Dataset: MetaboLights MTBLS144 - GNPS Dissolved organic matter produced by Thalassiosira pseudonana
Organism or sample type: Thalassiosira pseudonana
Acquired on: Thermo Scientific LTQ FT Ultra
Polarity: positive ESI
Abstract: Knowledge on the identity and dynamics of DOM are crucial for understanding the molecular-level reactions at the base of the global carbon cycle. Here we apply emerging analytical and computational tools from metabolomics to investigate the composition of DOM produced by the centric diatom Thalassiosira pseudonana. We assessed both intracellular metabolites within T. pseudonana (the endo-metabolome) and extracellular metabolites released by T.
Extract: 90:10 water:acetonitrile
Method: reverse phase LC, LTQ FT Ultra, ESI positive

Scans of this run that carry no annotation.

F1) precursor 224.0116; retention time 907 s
139.0540=271;149.1500=324;159.0634=368;163.1329=1210;165.0659=244;167.0914=335;177.1655=426;178.0430=226;179.0112=200;181.0792=292;182.0054=1720;182.9233=9999;183.9040=272;187.0036=313;195.0440=386

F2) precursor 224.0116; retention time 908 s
135.1729=247;139.0065=353;149.0921=308;151.0203=202;163.0586=1183;164.1012=229;177.1933=536;178.0902=239;182.0560=1468;182.9139=9999;183.8697=373;187.1234=659;195.0269=357;200.8723=245

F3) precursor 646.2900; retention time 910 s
341.0935=1213;373.1404=9999;374.0836=1427;595.1838=216;613.0980=267

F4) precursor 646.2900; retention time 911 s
341.1671=1138;373.0854=9999;374.1078=1399;613.0453=263

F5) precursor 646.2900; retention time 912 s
341.1103=1146;373.1352=9999;374.1199=1505;613.1418=202

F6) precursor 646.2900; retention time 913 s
313.1620=223;341.1665=1109;373.1102=9999;374.1302=1555;595.1754=270

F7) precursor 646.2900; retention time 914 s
313.1944=202;341.0963=1120;373.1447=9999;374.0899=1516;595.2306=239;613.2384=226

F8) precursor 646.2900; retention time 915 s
313.1178=204;341.0839=1088;373.1053=9999;374.1042=1576

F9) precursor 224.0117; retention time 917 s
124.9496=206;149.0085=357;162.9816=1130;167.1758=279;177.1253=743;179.0027=353;181.1417=329;181.9770=1843;182.8949=9999;183.9055=489;186.8822=499;192.1248=203

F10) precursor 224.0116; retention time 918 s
125.1195=398;149.0707=313;163.1571=1285;164.0810=376;165.1906=220;167.0161=273;177.1023=573;178.1273=327;179.0791=275;181.0757=231;181.9876=1572;182.9349=9999;183.8484=432;187.2162=314;194.0698=318;194.8774=320

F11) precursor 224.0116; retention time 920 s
149.1333=398;163.1286=1104;165.1334=261;177.0949=483;179.1270=292;181.0176=256;182.0596=2347;183.0045=9999;194.9068=508

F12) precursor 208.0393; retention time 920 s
105.0483=608;117.1468=460;127.1012=5146;133.1523=1592;135.1164=466;140.1488=463;145.1271=2624;149.0977=1914;151.1416=2008;158.1001=939;160.9684=8612;162.1194=729;162.9874=1096;164.1337=897;165.1138=1687;166.0135=6928;166.8489=9999;167.9062=479;171.1954=1506;174.7855=977;179.1186=837;181.1454=986
